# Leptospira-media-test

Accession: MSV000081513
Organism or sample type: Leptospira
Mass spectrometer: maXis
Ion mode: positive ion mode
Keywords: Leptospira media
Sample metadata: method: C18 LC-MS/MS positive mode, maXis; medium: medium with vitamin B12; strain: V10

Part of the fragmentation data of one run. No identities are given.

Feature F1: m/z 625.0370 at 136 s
393.9729/0.021
477.9910/0.041
540.0070/0.101
558.0179/0.035
622.0292/1.000
623.0320/0.182

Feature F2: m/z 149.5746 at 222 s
77.0367/0.157
95.0461/0.228
105.0321/1.000
106.0505/0.053

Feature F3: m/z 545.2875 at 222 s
87.0460/0.055
89.0566/0.076
133.0835/0.149
177.1079/0.044
215.0222/0.043
233.0766/0.106
285.0710/0.044
337.1048/0.234
419.2270/0.043
437.2390/0.065
481.2692/0.053
520.2690/0.053
520.7727/0.064
542.2761/0.387
542.7789/0.189
543.2756/0.134
545.2879/1.000

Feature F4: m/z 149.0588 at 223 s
77.0358/0.167
95.0464/0.421
96.0472/0.036
105.0322/1.000
106.0360/0.113
149.0574/0.157

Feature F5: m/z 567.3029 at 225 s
87.0385/0.050
89.0551/0.203
111.0414/0.052
131.0690/0.070
133.0845/0.296
134.0891/0.066
155.0678/0.071
175.0950/0.063
177.1129/0.091
217.1065/0.056
287.1506/0.078
305.1601/0.065
349.1797/0.054
393.2134/0.091
564.2896/0.364
564.7919/0.171
565.2954/0.150
567.2997/1.000

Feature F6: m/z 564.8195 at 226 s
89.0568/0.718
111.0425/0.307
131.0690/0.246
133.0842/1.000
155.0741/0.218
177.1109/0.313
261.1367/0.206
287.1607/0.176
349.1884/0.160
393.2141/0.185
437.2375/0.191
481.2690/0.191

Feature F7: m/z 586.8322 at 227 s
87.0413/0.282
89.0566/0.272
100.0574/0.183
111.0411/0.227
133.0853/1.000
137.0575/0.190
155.0656/0.448
261.1303/0.436
283.1707/0.186
305.1598/0.400
349.1855/0.496
393.2081/0.383
437.2401/0.330
481.2616/0.224
558.0139/0.701

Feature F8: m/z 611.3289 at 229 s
89.0575/0.027
133.0858/0.037
140.0680/0.017
166.0898/0.016
177.1105/0.017
261.1309/0.018
305.1581/0.022
349.1887/0.025
393.2107/0.051
437.2324/0.028
438.2386/0.014
459.2171/0.014
481.2579/0.044
569.3137/0.019
608.3154/0.313
608.8171/0.160
609.3161/0.079
611.3255/1.000

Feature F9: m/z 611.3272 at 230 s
89.0565/0.141
113.0581/0.027
131.0709/0.032
133.0828/0.212
155.0698/0.059
175.0943/0.030
177.1090/0.057
349.1907/0.030
393.2095/0.083
437.2422/0.041
608.3181/0.212
608.8138/0.146
609.3223/0.081
611.3237/1.000

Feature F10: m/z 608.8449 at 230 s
89.0576/0.297
111.0410/0.167
133.0837/1.000
137.0581/0.145
155.0681/0.178
177.1111/0.329
199.0990/0.167
243.1255/0.153
393.2155/0.153
437.2378/0.312
481.2545/0.157

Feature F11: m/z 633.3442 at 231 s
89.0558/0.043
133.0851/0.064
137.0563/0.016
177.1166/0.039
217.1103/0.022
261.1347/0.032
305.1614/0.023
349.1867/0.043
393.2090/0.039
394.2058/0.019
437.2367/0.047
481.2585/0.043
525.2867/0.019
630.3284/0.314
630.8312/0.187
631.3318/0.073
631.8349/0.035
633.3383/1.000

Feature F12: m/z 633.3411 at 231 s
89.0564/0.063
95.0459/0.020
133.0835/0.128
137.0581/0.021
166.0878/0.022
217.1117/0.022
305.1550/0.029
349.1841/0.037
393.2126/0.053
437.2366/0.035
481.2682/0.030
547.2855/0.021
608.3135/0.019
630.3274/0.380
630.8307/0.204
631.3295/0.072
631.8280/0.034
633.3391/1.000

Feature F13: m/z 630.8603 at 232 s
87.0400/0.190
89.0568/0.575
133.0853/1.000
177.1133/0.325
261.1327/0.274
287.1479/0.157
331.1804/0.151
349.1889/0.422
385.0514/0.235
393.2135/0.334
409.1688/0.159
413.0154/0.144
437.2405/0.235
608.3203/0.160

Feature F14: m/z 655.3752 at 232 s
133.0849/0.216
155.0713/0.049
177.1094/0.056
199.0868/0.061
261.1288/0.065
287.1452/0.070
305.1601/0.056
349.1849/0.095
393.2158/0.110
437.2372/0.080
438.2505/0.043
481.2650/0.073
525.2906/0.108
652.3437/1.000
652.8409/0.574
653.3431/0.354
653.8463/0.144

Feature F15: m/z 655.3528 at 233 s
89.0575/0.074
95.0483/0.028
133.0849/0.089
135.0750/0.026
177.1115/0.062
287.1490/0.029
305.1595/0.033
393.2138/0.062
437.2375/0.091
438.2388/0.030
481.2702/0.039
569.3141/0.028
630.3228/0.029
652.3439/0.305
652.8443/0.129
653.3429/0.040
653.8508/0.041
655.3513/1.000

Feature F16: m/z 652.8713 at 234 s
89.0570/0.231
111.0396/0.178
133.0830/1.000
155.0653/0.162
177.1132/0.803
199.0970/0.227
305.1527/0.160
349.1863/0.207
385.0486/0.195
393.2087/0.339
437.2401/0.501
481.2662/0.381
525.2906/0.187

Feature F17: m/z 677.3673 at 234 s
89.0572/0.057
133.0839/0.051
134.0907/0.017
155.0704/0.027
175.0910/0.022
177.1128/0.028
305.1631/0.032
349.1902/0.034
393.2029/0.034
437.2340/0.041
481.2634/0.041
525.2864/0.030
653.3339/0.034
674.3550/0.279
674.8554/0.206
675.3597/0.090
675.8624/0.072
677.3657/1.000

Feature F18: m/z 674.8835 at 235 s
89.0549/0.366
133.0854/1.000
177.1098/0.231
221.1188/0.208
243.1250/0.156
261.1350/0.223
305.1655/0.277
331.1779/0.149
393.2073/0.333
437.2374/0.360
481.2618/0.303
525.2957/0.286

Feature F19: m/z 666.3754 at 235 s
89.0565/0.117
133.0851/0.145
144.0777/0.043
177.1160/0.078
287.1500/0.043
305.1571/0.056
437.2314/0.079
481.2635/0.060
525.2983/0.060
622.0307/1.000
623.0336/0.114

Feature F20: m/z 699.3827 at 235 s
89.0572/0.111
133.0840/0.142
155.0681/0.049
177.1099/0.040
393.2049/0.099
437.2349/0.047
481.2610/0.057
644.0114/0.046
696.3663/0.328
696.8702/0.193
697.3549/0.047
699.3774/1.000

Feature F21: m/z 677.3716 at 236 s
87.0417/0.050
89.0561/0.202
133.0821/0.183
134.0917/0.047
177.1113/0.063
261.1315/0.039
305.1525/0.039
331.1778/0.039
349.1825/0.061
393.2106/0.060
437.2302/0.057
481.2608/0.076
525.2773/0.037
674.3534/0.290
674.8615/0.148
675.3595/0.100
675.8563/0.075
677.3638/1.000

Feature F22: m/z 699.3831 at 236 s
89.0577/0.067
133.0833/0.057
177.1123/0.053
261.1385/0.029
305.1609/0.043
349.1947/0.026
393.2098/0.028
437.2411/0.040
481.2562/0.028
525.2948/0.027
644.0190/0.045
696.3693/0.292
696.8748/0.304
697.3711/0.103
697.8656/0.029
699.3754/1.000

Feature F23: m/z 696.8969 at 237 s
89.0572/0.569
131.0651/0.205
133.0839/1.000
175.0957/0.207
199.0971/0.177
217.1047/0.171
305.1632/0.216
349.1843/0.281
437.2350/0.447
481.2617/0.303
525.2922/0.173
622.0252/0.209

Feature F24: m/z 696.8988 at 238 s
87.0407/0.229
89.0562/0.684
133.0849/1.000
155.0704/0.252
177.1090/0.563
199.0936/0.229
217.1080/0.221
261.1339/0.288
305.1558/0.216
371.2236/0.195
393.2093/0.383
437.2372/0.697
481.2595/0.303
525.2894/0.254

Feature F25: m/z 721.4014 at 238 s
89.0571/0.252
133.0839/0.671
177.1097/0.258
221.1355/0.189
243.1303/0.160
305.1591/0.160
393.2147/0.187
437.2397/0.239
481.2670/0.322
569.3190/0.217
622.0436/0.197
718.3842/1.000
718.8839/0.868
719.3755/0.460
719.8901/0.162

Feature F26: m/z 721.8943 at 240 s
89.0565/0.184
131.0706/0.069
133.0841/0.348
177.1143/0.107
305.1599/0.145
481.2587/0.064
569.3099/0.089
622.0261/0.090
718.3744/0.173
718.8809/0.323
719.8863/0.084
721.8922/1.000

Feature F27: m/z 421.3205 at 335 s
209.1260/0.036
292.1980/0.049
293.1904/0.056
302.1907/0.128
376.2602/1.000
377.2646/0.190
378.2657/0.050
394.2719/0.081

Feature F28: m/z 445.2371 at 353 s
120.9642/0.040
145.9948/0.034
190.9619/0.038
195.0020/0.061
228.9706/0.038
246.9847/0.066
270.9288/0.039
285.2421/0.416
286.2440/0.047
308.9432/0.077
325.2335/0.085
364.9698/0.058
387.1932/0.081
405.2012/1.000
406.2032/0.075
421.1651/0.170
422.1776/0.035
439.1795/0.162

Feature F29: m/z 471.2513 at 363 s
120.9645/0.069
195.0029/0.082
210.9719/0.061
228.9769/0.093
246.9899/0.051
308.9464/0.105
311.1880/0.049
311.2588/0.496
312.2627/0.085
329.2014/0.057
351.2516/0.047
413.2058/0.086
429.1736/0.091
431.2174/0.875
432.2243/0.103
447.1829/1.000
448.1865/0.258
465.1915/0.136

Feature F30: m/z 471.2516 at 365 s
120.9654/0.051
195.0030/0.138
210.9702/0.047
228.9794/0.128
246.9878/0.050
308.9453/0.100
311.2595/0.539
312.2621/0.068
351.2499/0.057
364.9734/0.047
391.1569/0.054
413.2089/0.126
429.1739/0.085
431.2169/0.996
432.2195/0.097
447.1832/1.000
448.1857/0.215
465.1939/0.139

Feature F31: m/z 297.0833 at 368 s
73.0435/0.184
91.0553/0.085
225.0425/0.452
227.0287/0.066
229.0012/0.085
248.9859/0.093
265.0195/0.226
267.0000/0.870
267.9995/0.179
268.9917/0.097
281.0539/0.231
282.0518/0.076
283.0302/1.000
284.0316/0.222
285.0256/0.205

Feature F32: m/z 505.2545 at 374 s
176.9924/0.423
195.0033/0.864
237.2208/0.046
269.0396/0.174
311.2585/0.758
312.2634/0.231
313.2730/0.075
351.2527/0.078
413.2087/0.198
431.2190/0.143
487.2440/0.108
505.2571/1.000

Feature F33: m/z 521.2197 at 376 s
136.9300/0.053
172.9519/0.040
190.9612/0.050
207.9979/0.068
210.9687/0.123
228.9804/0.235
246.9838/0.043
311.1943/0.049
311.2574/0.039
329.0726/0.049
429.1746/0.121
429.6777/0.041
430.1835/0.043
447.1832/1.000
448.1898/0.175
449.1950/0.057
465.1830/0.081
521.2214/0.076

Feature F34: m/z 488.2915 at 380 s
299.2632/0.283
311.2634/0.403
312.2589/0.253
313.2700/0.403
445.2330/1.000
447.1896/0.458
449.1979/0.406
488.2908/0.997

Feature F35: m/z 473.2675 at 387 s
154.9416/0.075
190.9633/0.069
195.0043/0.113
228.9786/0.089
290.9352/0.080
308.9452/0.238
313.2747/0.658
314.2805/0.130
326.9556/0.101
353.2670/0.078
364.9730/0.123
415.2237/0.131
433.2332/1.000
434.2363/0.116
449.1977/0.344
450.2003/0.080
467.2089/0.299
468.2079/0.069

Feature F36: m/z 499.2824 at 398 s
120.9643/0.077
195.0036/0.112
210.9693/0.031
246.9870/0.040
308.9465/0.032
313.2724/0.193
325.2759/0.164
326.2717/0.051
339.2913/0.375
340.2921/0.083
379.2859/0.046
441.2404/0.096
457.2056/0.033
459.2515/1.000
460.2535/0.173
475.2143/0.256
476.2145/0.050
493.2240/0.050

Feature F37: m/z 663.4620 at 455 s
283.2589/0.079
284.2691/0.037
291.2292/0.055
309.2781/0.043
622.0294/0.108
663.4669/1.000

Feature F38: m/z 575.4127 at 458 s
283.2637/0.034
575.4132/1.000

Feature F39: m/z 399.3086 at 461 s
115.9617/0.037
175.0150/0.100
399.3094/1.000

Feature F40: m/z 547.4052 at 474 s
293.1854/0.193
311.1486/0.062
311.1898/0.833
312.1938/0.156
329.2015/1.000
330.2041/0.158
545.3636/0.070

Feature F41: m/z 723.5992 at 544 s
578.5194/0.021
579.5284/0.041
580.5169/0.014
723.6007/1.000

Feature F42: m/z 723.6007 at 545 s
579.5214/0.065
580.5244/0.021
622.0240/0.018
723.5981/1.000

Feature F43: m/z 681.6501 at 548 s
100.1106/0.058
117.1381/0.034
265.2526/0.033
364.3625/0.230
381.2885/0.032
381.3865/1.000
382.3878/0.352
383.3933/0.034
645.6304/0.848
646.6322/0.470
647.6398/0.110
663.6316/0.091
664.6431/0.035
679.4577/0.034

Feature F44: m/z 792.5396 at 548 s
228.0605/0.050
311.2596/0.750
312.2638/0.214
313.2734/0.399
314.2764/0.123
364.2832/0.346
365.2873/0.084
366.3016/1.000
367.3042/0.163
382.2930/0.058
384.3085/0.117
446.2729/0.054
464.2817/0.058
756.5301/0.119
757.5339/0.066
774.5308/0.151
775.5311/0.130

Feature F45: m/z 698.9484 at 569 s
223.0632/0.070
311.2930/0.114
384.3198/0.286
385.3363/0.108
401.3576/0.135
475.2965/0.076
533.3282/0.101
665.5990/0.118
675.4471/0.084
698.9537/1.000

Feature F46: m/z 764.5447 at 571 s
98.0571/0.109
117.0870/0.050
308.2994/0.085
313.2742/0.591
314.2786/0.103
336.2902/0.410
337.2904/0.083
352.2844/0.044
354.2128/0.030
354.3019/1.000
355.3059/0.293
356.3105/0.037
372.3129/0.106
746.5524/0.030
764.5441/0.180

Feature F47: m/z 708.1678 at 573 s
223.0626/0.079
224.0607/0.080
287.0070/0.083
299.0654/0.080
301.0575/0.196
355.0688/0.111
356.0669/0.134
357.0685/0.231
360.0325/0.103
361.0257/0.144
373.1033/0.179
432.0907/0.117
563.5128/0.221
564.5040/0.154
565.5176/0.223
566.5129/0.133
673.6672/0.089
708.1692/1.000

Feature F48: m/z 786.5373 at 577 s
175.1331/0.056
311.2557/0.065
313.2733/0.055
336.2882/0.076
339.2912/0.121
354.3008/0.075
389.2553/0.076
563.3833/0.066
786.5370/1.000

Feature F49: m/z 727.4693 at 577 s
87.0426/0.066
591.5344/0.065
649.4110/0.055
704.4701/0.056
704.9791/0.078
727.4733/1.000

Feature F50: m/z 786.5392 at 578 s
115.0739/0.086
157.1104/0.053
175.1324/0.081
313.2716/0.053
336.2902/0.068
354.3022/0.115
505.3228/0.061
786.5336/1.000

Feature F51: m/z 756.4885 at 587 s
87.0407/0.072
200.1205/0.072
350.2658/0.138
475.2881/0.108
591.3752/0.075
733.4957/0.058
756.4879/1.000

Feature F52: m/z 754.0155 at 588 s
87.0413/0.769
340.2860/1.000
341.2909/0.445
475.2885/0.505
533.3296/0.583
707.4461/0.445
733.9853/0.450

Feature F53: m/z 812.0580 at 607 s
87.0401/1.000
229.1473/0.659
417.2477/0.865
475.2910/0.523
533.3236/0.782
591.3664/0.841
649.4238/0.594
707.4544/0.629
765.4951/0.447
812.0612/0.459

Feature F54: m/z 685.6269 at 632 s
105.0685/0.099
131.0844/0.048
145.0987/0.037
355.2931/0.056
384.3281/0.738
385.3297/0.196
386.2664/0.031
386.3417/1.000
387.3467/0.323
388.3569/0.059
396.7094/0.032
401.3526/0.217
402.3571/0.085
403.3651/0.268
404.3708/0.080
667.6104/0.222
668.6146/0.104
669.6207/0.045

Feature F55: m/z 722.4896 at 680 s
439.2092/0.107
440.2102/0.045
495.2664/0.765
496.2681/0.189
497.2671/0.030
551.3300/1.000
552.3317/0.386
553.3438/0.060
607.3911/0.912
608.3937/0.430
609.4028/0.109
663.3541/0.031
663.4525/0.744
664.4565/0.334
665.4549/0.057
685.4365/0.520
686.4377/0.211

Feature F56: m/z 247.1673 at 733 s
107.0565/0.108
124.0849/1.000
125.0892/0.051
148.0871/0.276
149.1075/0.032
165.1115/0.062
